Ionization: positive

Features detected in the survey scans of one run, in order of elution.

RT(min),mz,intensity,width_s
0.08,102.015,3.7e1,23
0.08,143.964,3.6e1,4
0.18,158.962,1.1e2,5
0.25,143.962,4.2e1,20
0.29,118.944,4.5e1,39
0.30,143.960,4.2e1,7
0.52,186.958,3.6e1,10
0.63,145.937,4.2e1,6
0.69,146.166,1.3e2,5
0.69,129.141,3.7e1,6
0.71,128.021,1.2e2,4
0.71,151.036,9.8e1,4
0.71,123.043,6.4e1,4
0.71,214.915,5.6e1,4
0.71,107.962,5.2e1,3
0.71,100.026,5.0e1,4
0.71,255.940,4.9e1,3
0.71,238.887,4.9e1,3
0.71,105.004,4.3e1,4
0.72,223.989,1.5e2,4
0.72,200.973,1.3e2,3
0.72,182.964,1.1e2,4
0.72,114.989,1.0e2,5
0.72,222.908,8.3e1,4
0.72,125.988,8.2e1,4
0.72,105.964,7.7e1,4
0.72,224.990,5.8e1,3
0.72,267.930,5.5e1,3
0.72,133.000,4.5e1,4
0.72,201.974,4.5e1,2
0.72,202.970,3.8e1,3
0.73,263.932,1.2e2,4
0.73,153.951,7.7e1,3
0.73,109.960,3.6e1,3
0.75,193.052,8.8e1,2
0.77,292.969,1.3e2,2
0.77,442.789,8.3e1,3
0.78,1308.295,1.4e2,2
0.78,1394.234,1.3e2,2
0.79,291.851,1.4e2,3
0.79,922.484,1.1e2,2
0.79,926.487,9.5e1,2
0.79,1047.456,7.6e1,3
0.79,1382.263,7.4e1,2
0.80,1128.391,1.1e2,3
0.80,1206.355,8.0e1,3
0.84,348.775,7.2e1,4
0.85,105.113,1.4e2,4
0.85,104.403,7.7e1,2
0.85,223.975,9.2e1,2
0.85,131.056,7.7e1,3
0.85,186.022,7.3e1,2
0.86,102.055,1.2e2,4
0.86,176.107,1.2e2,3
0.86,149.066,6.9e1,3
0.86,642.954,5.4e1,3
0.86,252.016,4.0e1,3
0.86,120.068,3.9e1,7
0.87,174.893,1.2e2,3
0.89,564.197,1.4e2,3
0.89,591.032,1.0e2,3
0.90,605.005,6.4e1,5
0.90,191.104,7.7e1,3
0.91,264.020,6.0e1,7
0.92,739.140,1.5e2,3
0.92,203.151,9.7e1,3
0.92,462.173,8.4e1,3
0.93,586.194,1.4e2,2
0.93,885.218,1.3e2,3
0.93,360.146,1.3e2,3
0.93,475.169,1.0e2,3
0.93,489.182,1.0e2,3
0.93,129.020,6.9e1,4
0.93,225.017,4.9e1,3
0.93,109.030,4.8e1,3
0.93,445.184,4.4e1,2
0.93,740.134,3.6e1,4
0.94,177.040,1.4e2,3
0.94,365.097,1.2e2,4
0.94,837.105,1.2e2,2
0.94,348.067,1.2e2,2
0.94,767.107,1.1e2,3
0.94,598.137,1.1e2,3
0.94,337.085,1.0e2,4
0.94,133.060,8.2e1,6
0.94,571.086,8.2e1,2
0.94,1163.222,7.6e1,3
0.94,115.040,7.0e1,6
0.94,189.039,6.9e1,7
0.94,106.051,6.8e1,5
0.94,249.037,6.2e1,8
0.95,842.045,1.2e2,3
0.95,377.048,7.2e1,2
0.95,265.013,6.8e1,6
0.95,738.127,6.6e1,4
0.95,744.064,5.9e1,4
0.95,683.128,5.2e1,2
0.95,134.047,4.8e1,5
0.95,1202.189,4.1e1,3
0.95,396.033,3.5e1,6
